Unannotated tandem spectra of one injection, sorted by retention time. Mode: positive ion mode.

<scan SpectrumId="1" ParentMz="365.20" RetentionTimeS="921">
<mz>179.093 277.071 284.151 291.198 301.086 303.152 305.196 311.140 318.284 319.188 321.170 329.092 333.144 335.192 337.171 346.259 347.103 348.055</mz>
<intensity>2.9 2.5 2.4 2.3 6.9 3.2 4.9 4.6 2.9 11.3 4.7 14.8 3.2 2.7 3.1 16.9 100.0 8.7</intensity>
</scan>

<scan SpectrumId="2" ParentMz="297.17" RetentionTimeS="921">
<mz>183.130 187.058 199.043 201.123 221.158 223.028 233.269 237.206 237.988 239.171 251.107 253.142 255.047 261.037 265.185 269.002 279.040 280.114</mz>
<intensity>3.0 2.8 3.1 2.9 2.7 4.1 4.0 15.6 2.6 5.2 11.3 2.8 3.2 13.5 3.6 7.7 100.0 6.7</intensity>
</scan>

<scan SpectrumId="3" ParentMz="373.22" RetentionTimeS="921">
<mz>255.189 267.016 281.187 290.908 309.040 311.115 313.222 314.187 327.063 328.059 329.205 331.342 337.183 345.024 345.999 354.116 355.033 356.128</mz>
<intensity>2.8 2.4 3.2 3.2 6.6 4.2 29.4 4.2 15.3 5.3 7.4 2.6 11.5 7.2 3.2 8.1 100.0 12.2</intensity>
</scan>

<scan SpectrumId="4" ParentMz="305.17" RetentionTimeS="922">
<mz>151.009 189.079 191.028 207.059 217.159 221.123 226.975 241.191 245.172 247.056 249.067 259.135 261.166 263.118 269.236 273.017 277.174 287.059</mz>
<intensity>50.6 18.4 4.0 47.7 4.3 5.1 4.1 4.9 13.0 4.8 13.7 16.8 5.1 6.4 12.9 4.2 16.3 100.0</intensity>
</scan>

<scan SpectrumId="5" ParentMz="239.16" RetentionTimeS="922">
<mz>132.952 135.005 160.972 163.027 165.105 175.112 177.137 179.016 180.940 183.066 193.130 195.078 197.086 203.196 207.061 211.124 221.091 222.035</mz>
<intensity>2.2 2.2 5.0 37.9 4.2 3.2 2.9 12.4 3.0 2.7 11.3 4.3 8.8 6.7 2.1 10.6 100.0 2.7</intensity>
</scan>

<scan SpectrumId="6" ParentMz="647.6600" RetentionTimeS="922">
<mz>371.106 462.885 473.284 486.928 559.122 583.201 585.278 586.121 589.057 601.115 603.216 604.048 611.091 611.986 615.276 627.620 629.164 630.097</mz>
<intensity>4.5 4.7 3.9 5.1 3.9 4.2 4.3 4.1 4.2 10.5 6.5 4.0 19.1 11.2 5.8 3.6 100.0 27.5</intensity>
</scan>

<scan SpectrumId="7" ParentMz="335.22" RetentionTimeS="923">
<mz>134.910 229.135 235.197 253.130 257.176 271.237 273.106 275.091 277.083 281.180 289.075 289.980 291.229 293.124 299.090 307.246 317.136 318.165</mz>
<intensity>2.9 3.5 2.8 3.3 3.2 6.6 4.0 5.1 4.1 10.2 20.0 3.0 3.4 2.9 23.9 4.0 100.0 2.9</intensity>
</scan>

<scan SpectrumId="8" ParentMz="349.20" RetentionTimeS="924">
<mz>221.105 249.197 261.177 267.224 271.153 275.170 285.203 287.294 289.174 293.145 295.095 303.075 304.110 305.202 313.165 321.139 330.109 331.126</mz>
<intensity>2.2 2.1 2.1 3.1 2.3 2.4 6.5 4.0 4.6 2.6 2.3 14.7 2.6 3.7 16.5 5.3 2.5 100.0</intensity>
</scan>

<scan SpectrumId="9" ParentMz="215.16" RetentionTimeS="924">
<mz>104.851 133.020 143.116 155.065 159.108 161.028 169.028 171.082 173.053 179.095 187.147 197.045 198.161</mz>
<intensity>2.4 2.3 2.2 5.4 3.8 20.9 19.6 3.6 6.9 93.9 14.0 100.0 2.8</intensity>
</scan>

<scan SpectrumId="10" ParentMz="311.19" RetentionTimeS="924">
<mz>196.889 209.069 229.165 237.264 241.070 247.032 251.096 255.300 265.115 266.100 267.190 269.102 275.152 279.053 283.093 293.060 294.027 301.790</mz>
<intensity>2.5 2.1 3.1 3.1 2.6 3.3 8.9 2.0 29.0 4.5 4.2 3.1 20.4 4.4 8.5 100.0 5.4 2.0</intensity>
</scan>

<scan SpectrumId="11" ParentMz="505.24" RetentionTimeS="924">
<mz>377.234 379.028 397.291 399.249 423.184 425.362 441.253 442.033 443.146 445.198 451.290 459.002 460.085 461.127 469.064 477.112 487.106 488.025</mz>
<intensity>3.8 2.9 3.1 2.9 3.2 3.7 4.3 3.9 5.0 3.4 5.7 14.1 5.1 6.4 26.8 2.5 100.0 7.1</intensity>
</scan>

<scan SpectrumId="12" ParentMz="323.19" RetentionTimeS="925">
<mz>169.051 221.088 235.111 241.094 245.070 249.140 252.986 259.058 261.190 263.073 265.111 267.110 277.097 281.119 287.136 291.071 295.129 305.075</mz>
<intensity>2.9 3.9 15.3 2.8 6.4 4.5 3.6 3.5 5.6 64.2 3.0 10.2 48.6 5.2 16.2 8.3 31.6 100.0</intensity>
</scan>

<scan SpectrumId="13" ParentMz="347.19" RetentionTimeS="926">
<mz>219.973 231.170 258.940 263.154 269.187 282.980 284.055 285.285 287.148 301.130 302.073 303.062 311.118 315.145 318.951 329.040 330.142</mz>
<intensity>2.5 2.1 2.0 2.4 2.5 6.8 2.4 6.3 10.1 17.5 2.3 3.9 12.3 3.5 3.9 100.0 3.7</intensity>
</scan>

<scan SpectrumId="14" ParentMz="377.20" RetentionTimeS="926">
<mz>275.215 299.115 305.172 313.041 315.036 317.190 319.223 322.987 331.226 332.164 333.108 341.124 342.061 349.095 358.146 359.033 360.204 377.203</mz>
<intensity>3.7 3.5 2.8 5.5 3.3 6.7 2.7 4.3 17.9 4.4 5.9 14.9 3.3 3.3 16.2 100.0 9.2 4.4</intensity>
</scan>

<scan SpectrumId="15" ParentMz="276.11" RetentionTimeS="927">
<mz>176.029 201.107 215.155 217.190 218.084 230.163 231.117 232.164 233.244 233.998 235.063 239.989 244.304 247.124 248.053 257.176 258.050 259.065</mz>
<intensity>4.1 5.2 5.2 5.4 5.6 36.7 12.2 12.1 6.5 18.1 5.6 7.3 4.3 6.0 19.1 12.0 100.0 49.3</intensity>
</scan>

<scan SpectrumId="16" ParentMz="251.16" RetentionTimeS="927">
<mz>148.936 159.084 173.044 175.183 179.099 187.171 189.199 191.201 192.091 193.112 195.035 205.109 207.052 209.068 215.150 223.214 233.069 234.113</mz>
<intensity>3.6 3.4 3.4 3.3 5.4 7.7 4.6 8.4 3.6 3.6 6.3 16.9 5.0 5.3 15.1 5.4 100.0 4.1</intensity>
</scan>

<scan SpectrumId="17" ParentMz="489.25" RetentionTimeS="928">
<mz>361.175 361.936 373.329 395.214 397.433 425.001 426.005 427.091 428.969 435.145 441.297 443.095 444.106 445.259 453.134 470.195 471.116 472.140</mz>
<intensity>8.4 3.4 2.2 2.2 3.0 9.1 3.1 4.8 3.7 7.1 2.6 13.3 3.9 3.6 31.8 15.5 100.0 9.8</intensity>
</scan>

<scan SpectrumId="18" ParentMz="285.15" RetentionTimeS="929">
<mz>164.995 189.240 191.040 201.082 215.113 221.000 223.080 225.092 229.041 233.101 239.110 241.069 243.103 249.167 252.953 257.116 267.043 268.145</mz>
<intensity>4.3 3.8 2.6 3.3 5.7 5.6 12.4 8.4 3.8 16.1 13.0 2.6 16.8 9.8 3.0 7.4 100.0 3.7</intensity>
</scan>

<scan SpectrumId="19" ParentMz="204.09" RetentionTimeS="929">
<mz>125.854 137.994 144.050 157.934 160.144 162.055 167.951 176.098 185.989 187.012</mz>
<intensity>39.1 13.9 7.3 3.1 2.5 5.3 31.1 7.0 100.0 2.6</intensity>
</scan>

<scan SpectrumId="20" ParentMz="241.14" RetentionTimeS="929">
<mz>120.940 170.980 181.093 195.136 196.054 197.146 199.131 205.062 209.124 213.005 223.058 224.032 226.140</mz>
<intensity>2.3 2.1 11.4 12.9 2.4 7.9 12.1 7.3 3.0 4.9 100.0 5.5 2.2</intensity>
</scan>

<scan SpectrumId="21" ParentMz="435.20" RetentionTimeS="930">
<mz>307.094 343.188 353.056 363.131 371.173 373.218 375.216 377.268 381.238 388.348 389.103 390.062 391.214 399.121 407.145 416.065 417.125 418.108</mz>
<intensity>11.4 3.9 4.4 3.5 6.6 5.0 6.7 3.9 3.9 3.6 13.9 6.1 7.2 25.2 4.6 3.9 100.0 8.1</intensity>
</scan>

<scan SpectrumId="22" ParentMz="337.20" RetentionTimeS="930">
<mz>231.029 235.108 248.941 273.150 275.305 277.029 279.256 283.210 289.134 291.083 292.186 293.193 295.108 301.086 305.171 309.023 319.099 319.802</mz>
<intensity>4.1 16.2 2.7 5.2 2.9 6.1 2.9 2.4 2.1 13.2 3.6 5.0 2.7 16.9 4.7 3.2 100.0 3.1</intensity>
</scan>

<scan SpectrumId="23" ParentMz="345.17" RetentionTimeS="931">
<mz>227.088 243.040 245.043 267.043 271.175 281.100 283.021 285.107 286.331 299.126 301.263 303.191 308.983 313.185 317.048 326.273 327.119 328.129</mz>
<intensity>2.8 3.3 3.4 2.4 3.0 4.8 2.9 12.9 2.5 20.0 10.9 5.6 13.3 3.8 4.7 8.4 100.0 3.1</intensity>
</scan>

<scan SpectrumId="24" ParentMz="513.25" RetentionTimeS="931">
<mz>367.343 385.250 413.894 424.510 437.247 438.149 453.367 455.367 459.214 467.060 468.348 469.277 477.109 478.333 485.290 494.390 495.122 496.111</mz>
<intensity>4.2 6.4 3.4 3.5 4.2 4.8 5.9 4.3 9.0 6.7 6.1 5.9 20.5 5.2 9.6 6.6 100.0 10.1</intensity>
</scan>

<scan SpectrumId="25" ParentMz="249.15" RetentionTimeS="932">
<mz>148.972 161.087 165.059 171.090 173.109 175.068 185.152 187.092 189.100 190.948 193.026 203.060 205.183 207.143 213.162 221.091 231.052 231.889</mz>
<intensity>2.2 4.8 3.2 2.6 2.4 5.9 5.2 4.4 13.0 3.0 12.8 24.3 5.0 4.3 8.0 8.0 100.0 2.8</intensity>
</scan>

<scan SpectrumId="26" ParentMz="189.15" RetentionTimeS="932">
<mz>118.954 124.990 133.132 142.965 145.001 146.921 147.898 159.069 161.076 171.029 172.038 174.051</mz>
<intensity>3.0 13.5 4.3 100.0 3.0 17.9 4.4 2.1 15.5 50.4 5.1 2.5</intensity>
</scan>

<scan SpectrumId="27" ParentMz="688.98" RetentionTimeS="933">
<mz>389.211 560.047 561.148 563.588 572.142 588.666 609.140 624.794 627.198 635.168 642.359 644.202 645.272 650.393 652.142 653.188 670.262 671.192</mz>
<intensity>3.6 4.1 10.8 4.9 4.6 3.4 5.3 10.2 4.5 8.0 4.2 6.6 6.0 4.4 4.7 14.3 79.9 100.0</intensity>
</scan>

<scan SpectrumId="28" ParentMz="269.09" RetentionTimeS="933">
<mz>123.082 135.020 145.036 148.972 161.120 162.981 174.990 187.134 195.010 197.114 201.102 205.089 209.159 215.067 223.134 227.153 233.103 251.081</mz>
<intensity>5.3 4.3 3.8 33.9 3.6 7.4 13.0 7.3 4.6 5.6 4.8 38.5 3.6 16.6 8.0 4.9 100.0 94.2</intensity>
</scan>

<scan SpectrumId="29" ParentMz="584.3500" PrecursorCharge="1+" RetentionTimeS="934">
<mz>269.237 270.317 305.142 306.090 375.310 521.185 538.202 538.939 540.432 541.186 547.735 548.322 549.221 556.459 565.416 566.145 567.124 575.367</mz>
<intensity>9.1 7.0 25.0 17.5 6.7 7.8 11.8 10.1 7.0 8.8 8.6 41.3 12.6 14.0 29.5 100.0 59.1 10.9</intensity>
</scan>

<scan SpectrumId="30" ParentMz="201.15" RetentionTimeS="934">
<mz>94.908 129.081 145.056 151.118 154.982 156.175 157.035 159.016 159.898 169.007 171.874 173.033 183.031 183.944 186.115</mz>
<intensity>2.8 2.5 12.7 2.3 2.1 2.9 3.2 17.0 4.3 2.2 2.8 15.6 100.0 2.1 2.2</intensity>
</scan>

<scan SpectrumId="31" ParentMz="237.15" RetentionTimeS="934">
<mz>119.018 133.129 135.173 149.083 160.983 162.999 173.184 177.108 179.135 181.037 191.065 193.150 194.987 201.208 208.998 219.018 220.034 237.147</mz>
<intensity>3.4 3.0 2.8 4.1 2.8 3.8 8.6 11.5 4.9 16.1 25.0 3.3 9.1 9.1 7.8 100.0 3.3 19.1</intensity>
</scan>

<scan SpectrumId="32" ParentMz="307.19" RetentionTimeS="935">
<mz>178.988 187.103 219.128 229.134 232.978 243.099 245.181 247.042 249.125 260.294 261.076 263.109 265.221 271.097 279.193 288.105 289.127 290.198</mz>
<intensity>4.6 3.5 3.5 4.5 9.1 9.6 3.8 9.2 3.6 5.2 25.3 4.8 4.9 24.3 9.5 5.4 100.0 4.8</intensity>
</scan>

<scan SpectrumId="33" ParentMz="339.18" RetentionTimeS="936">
<mz>183.223 236.981 261.104 263.167 267.269 274.937 279.141 281.097 284.339 285.189 293.079 294.176 295.137 303.202 307.199 311.240 321.111 322.062</mz>
<intensity>2.4 4.1 2.9 2.9 2.6 2.6 6.5 2.7 2.3 3.5 17.2 6.7 6.4 19.0 2.3 3.8 100.0 11.3</intensity>
</scan>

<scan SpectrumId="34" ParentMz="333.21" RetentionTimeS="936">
<mz>180.995 213.257 227.283 253.138 255.076 259.147 269.061 271.107 273.049 279.210 286.991 289.201 291.172 297.101 301.116 305.142 315.061 316.115</mz>
<intensity>2.6 2.7 3.1 3.1 2.9 3.0 6.8 3.8 10.7 3.7 17.3 7.9 3.8 27.1 2.5 8.3 100.0 2.5</intensity>
</scan>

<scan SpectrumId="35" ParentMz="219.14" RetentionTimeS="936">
<mz>94.857 119.111 121.162 123.118 145.055 147.069 149.156 159.098 161.048 163.090 175.021 176.050 177.137 186.814 191.109 200.992 202.063 203.066</mz>
<intensity>38.4 5.4 7.0 9.9 7.8 10.5 5.6 27.3 17.0 8.9 13.5 11.8 30.2 5.0 34.9 100.0 6.2 46.9</intensity>
</scan>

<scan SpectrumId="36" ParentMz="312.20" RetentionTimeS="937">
<mz>197.147 200.764 212.191 242.117 248.235 249.045 250.309 252.176 253.096 266.104 267.103 268.087 270.015 276.195 277.092 284.179 294.126 295.012</mz>
<intensity>5.5 7.0 4.5 7.0 5.7 10.5 4.5 13.8 17.7 17.3 65.9 8.6 6.7 22.8 22.2 20.9 100.0 56.4</intensity>
</scan>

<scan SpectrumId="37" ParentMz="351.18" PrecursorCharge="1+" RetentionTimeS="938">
<mz>187.101 193.062 205.203 223.069 269.111 271.126 287.137 291.160 293.086 297.138 305.124 306.011 307.046 315.093 323.154 332.157 333.080 334.009</mz>
<intensity>2.2 2.6 2.8 2.7 2.2 4.9 7.3 5.3 2.8 2.3 16.3 3.0 7.3 22.0 4.1 6.4 100.0 6.6</intensity>
</scan>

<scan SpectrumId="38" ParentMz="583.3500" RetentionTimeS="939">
<mz>251.129 305.094 425.049 455.065 456.219 501.366 519.203 521.267 529.224 536.888 539.124 546.684 547.207 548.304 555.019 564.455 565.180 566.052</mz>
<intensity>3.5 10.1 4.4 3.5 4.3 5.2 4.4 5.8 3.7 6.4 14.5 3.9 12.2 4.1 3.3 3.7 100.0 11.0</intensity>
</scan>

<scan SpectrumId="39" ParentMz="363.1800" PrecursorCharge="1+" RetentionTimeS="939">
<mz>235.104 285.091 289.169 299.178 301.310 303.068 305.205 309.297 317.220 318.100 319.250 321.191 327.071 331.005 335.157 344.054 345.121 346.139</mz>
<intensity>3.0 2.6 3.0 5.3 3.4 5.8 3.2 3.3 16.3 3.8 3.0 2.4 12.8 4.1 2.7 6.2 100.0 4.9</intensity>
</scan>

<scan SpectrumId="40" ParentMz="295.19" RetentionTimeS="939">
<mz>179.163 193.211 212.985 217.133 221.177 231.124 235.094 241.186 249.085 251.140 253.097 259.068 262.989 267.185 276.149 277.078 278.216 295.188</mz>
<intensity>3.0 2.1 2.4 2.3 3.0 2.9 8.6 2.8 11.8 4.1 4.1 13.1 2.1 4.4 2.1 100.0 2.1 2.4</intensity>
</scan>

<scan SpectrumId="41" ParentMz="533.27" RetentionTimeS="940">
<mz>267.017 368.966 405.141 455.342 468.958 479.219 487.117 488.020 489.303 497.208 498.201 501.296 505.043 509.187 514.216 515.049 515.979 516.740</mz>
<intensity>11.4 3.2 9.0 4.6 7.9 3.2 16.7 5.2 5.9 27.3 4.0 3.9 4.0 3.2 6.4 100.0 15.7 3.4</intensity>
</scan>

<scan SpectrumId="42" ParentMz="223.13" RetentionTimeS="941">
<mz>123.090 124.965 134.995 139.007 148.952 151.038 153.046 159.112 161.096 163.123 165.126 167.175 177.038 179.007 181.064 187.148 195.035 205.068</mz>
<intensity>4.4 3.0 10.2 3.9 4.8 3.7 4.0 3.4 3.2 19.9 5.0 5.6 19.8 3.5 8.0 5.0 9.9 100.0</intensity>
</scan>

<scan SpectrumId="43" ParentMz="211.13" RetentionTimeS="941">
<mz>98.982 111.133 119.098 125.029 133.043 138.942 150.970 152.183 152.961 155.047 165.013 169.146 175.008 179.101 183.122 193.053 193.950</mz>
<intensity>6.6 5.2 2.1 2.6 2.2 2.9 6.0 2.6 2.4 3.1 9.1 10.6 18.9 2.5 5.4 100.0 2.2</intensity>
</scan>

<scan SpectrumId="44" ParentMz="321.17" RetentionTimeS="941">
<mz>221.053 233.203 243.189 245.243 247.215 257.137 259.078 261.227 275.072 276.143 277.090 285.215 289.088 293.093 302.372 303.088 304.034</mz>
<intensity>3.9 10.2 2.5 2.1 4.5 4.8 2.3 4.7 13.2 2.3 4.1 15.2 2.9 4.4 2.1 100.0 3.7</intensity>
</scan>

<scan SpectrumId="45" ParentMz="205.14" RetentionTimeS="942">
<mz>86.920 121.052 122.959 125.923 126.996 135.164 145.045 147.066 149.196 159.204 161.007 163.075 168.951 175.069 177.135 186.997 187.948</mz>
<intensity>100.0 5.4 2.4 3.8 2.7 5.0 24.4 3.3 4.9 12.7 9.5 32.5 2.8 2.4 15.2 49.3 3.8</intensity>
</scan>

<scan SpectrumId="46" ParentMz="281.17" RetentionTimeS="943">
<mz>189.135 203.204 206.968 217.152 219.278 220.989 222.934 225.181 227.148 235.063 237.040 239.107 243.014 245.130 249.061 253.290 263.063 263.981</mz>
<intensity>3.1 3.5 4.4 4.1 3.8 9.7 3.6 3.8 3.2 20.2 3.6 2.9 3.1 13.6 4.8 4.8 100.0 2.5</intensity>
</scan>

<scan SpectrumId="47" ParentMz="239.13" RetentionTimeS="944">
<mz>163.005 179.027 193.010 197.045 203.028 211.079 221.027</mz>
<intensity>100.0 25.7 2.9 2.2 2.7 2.7 23.3</intensity>
</scan>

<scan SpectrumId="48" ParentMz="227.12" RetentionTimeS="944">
<mz>139.160 143.057 153.114 167.126 168.011 168.925 171.046 181.115 184.970 185.988 191.005 195.069 199.215 206.127 209.042 209.996</mz>
<intensity>2.4 2.6 2.5 6.8 10.1 4.6 3.9 6.3 8.8 2.0 6.8 2.2 10.2 3.1 100.0 5.5</intensity>
</scan>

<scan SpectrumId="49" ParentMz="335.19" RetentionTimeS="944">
<mz>207.061 231.139 239.182 247.059 249.086 261.097 271.058 273.216 275.211 277.159 279.020 281.184 289.082 291.075 299.090 316.212 317.099 318.047</mz>
<intensity>4.5 2.1 2.5 3.0 2.0 5.2 6.3 2.7 5.0 4.7 2.1 3.1 12.2 5.9 17.5 3.2 100.0 5.7</intensity>
</scan>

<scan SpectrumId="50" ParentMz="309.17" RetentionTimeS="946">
<mz>181.099 217.230 221.084 235.175 245.168 247.219 249.227 251.099 259.161 263.044 265.103 267.002 273.064 276.964 281.056 290.211 291.029 292.056</mz>
<intensity>3.4 2.5 3.0 4.5 3.7 2.6 5.2 3.4 3.3 10.1 3.9 3.7 15.4 8.4 4.5 4.1 100.0 10.1</intensity>
</scan>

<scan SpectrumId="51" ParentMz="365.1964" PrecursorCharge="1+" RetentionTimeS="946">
<mz>257.113 273.265 277.138 301.121 303.257 305.228 307.137 311.204 319.098 320.088 329.114 333.249 337.273 346.359 347.048 348.133</mz>
<intensity>2.1 2.1 2.2 7.0 2.9 6.4 2.8 2.7 15.7 2.1 20.8 3.2 2.7 18.6 100.0 9.9</intensity>
</scan>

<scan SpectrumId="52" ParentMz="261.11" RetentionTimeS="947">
<mz>173.076 183.054 187.127 201.117 203.026 215.023 217.201 218.117 218.968 225.064 229.054 233.202 242.200 243.071 243.959</mz>
<intensity>4.6 3.5 5.1 13.8 3.5 14.6 5.1 2.0 8.8 4.3 2.6 8.6 5.1 100.0 2.8</intensity>
</scan>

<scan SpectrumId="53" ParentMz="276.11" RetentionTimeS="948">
<mz>170.978 202.136 205.040 206.052 215.977 217.097 218.212 220.084 230.137 231.194 232.044 233.980 234.802 244.198 247.994 257.226 258.066 259.090</mz>
<intensity>5.2 4.2 6.3 4.7 4.5 5.3 4.9 8.5 21.8 6.7 11.4 9.8 5.6 18.3 11.8 32.4 100.0 34.4</intensity>
</scan>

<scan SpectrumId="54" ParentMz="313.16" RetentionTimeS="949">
<mz>185.114 205.062 211.064 217.197 225.090 249.108 251.065 253.106 257.029 267.018 267.964 269.149 271.198 277.218 281.071 285.096 295.065 296.116</mz>
<intensity>22.4 2.7 3.1 3.1 3.3 5.0 3.2 11.1 4.8 20.4 3.5 4.8 26.8 14.0 2.9 12.4 100.0 5.0</intensity>
</scan>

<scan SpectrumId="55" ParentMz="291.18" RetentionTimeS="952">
<mz>162.977 173.007 175.009 209.140 215.145 217.112 226.992 231.179 235.065 243.140 245.057 247.206 249.133 255.095 258.878 263.098 272.981</mz>
<intensity>7.9 5.1 2.6 3.5 2.4 15.4 4.1 5.7 3.1 4.2 8.6 5.3 2.5 14.8 2.6 3.4 100.0</intensity>
</scan>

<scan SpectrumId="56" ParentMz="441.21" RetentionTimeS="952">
<mz>183.074 205.122 223.068 241.094 242.211 273.262 295.163 295.989 313.185 359.166 369.259 377.252 378.140 395.060 397.275 405.189 423.085 423.907</mz>
<intensity>4.1 9.8 10.0 72.8 6.1 4.0 100.0 9.8 16.4 4.2 6.9 6.8 4.3 10.9 5.3 23.0 57.4 6.1</intensity>
</scan>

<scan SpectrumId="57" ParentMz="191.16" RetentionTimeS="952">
<mz>88.902 106.910 130.976 133.016 134.958 145.125 147.032 148.970 149.958 163.114 173.058</mz>
<intensity>25.4 100.0 3.7 3.0 4.9 5.6 5.2 6.7 8.0 7.7 43.2</intensity>
</scan>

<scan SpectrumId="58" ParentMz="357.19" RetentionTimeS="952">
<mz>201.074 229.099 230.213 259.078 269.013 279.243 293.034 295.075 297.109 311.154 312.041 313.092 315.318 321.182 329.051 338.183 339.056 340.071</mz>
<intensity>3.8 41.5 4.9 4.8 4.0 4.9 6.6 5.1 11.3 19.6 7.3 5.3 4.4 15.5 7.1 10.4 100.0 7.1</intensity>
</scan>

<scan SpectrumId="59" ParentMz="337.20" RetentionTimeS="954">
<mz>151.067 189.142 207.148 235.185 249.123 259.161 263.192 273.028 277.079 283.276 287.173 291.088 293.069 301.034 305.107 309.288 319.129 319.995</mz>
<intensity>6.2 6.7 7.1 41.7 4.2 5.3 3.9 4.0 8.1 4.2 4.4 11.4 5.1 18.1 12.2 5.1 100.0 4.0</intensity>
</scan>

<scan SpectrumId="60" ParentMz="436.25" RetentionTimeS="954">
<mz>282.164 290.125 349.150 362.931 372.268 372.964 376.354 381.981 390.089 391.096 392.109 393.125 400.198 401.090 408.207 417.276 418.060 418.974</mz>
<intensity>3.6 3.7 3.8 4.4 5.1 12.3 4.4 6.0 7.0 29.2 8.4 7.6 8.8 24.6 5.7 15.8 100.0 70.9</intensity>
</scan>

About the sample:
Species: Spheciospongia vesparium
MS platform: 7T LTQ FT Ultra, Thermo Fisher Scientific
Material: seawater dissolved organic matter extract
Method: reverse phase LC, positive ESI, FT-ICR
Treatment: exhalent seawater
Setting: near-shore hard bottom reef
Project: MetaboLights MTBLS281 - GNPS Sponge exhalent seawater contains a unique chemical profile of dissolved organic matter
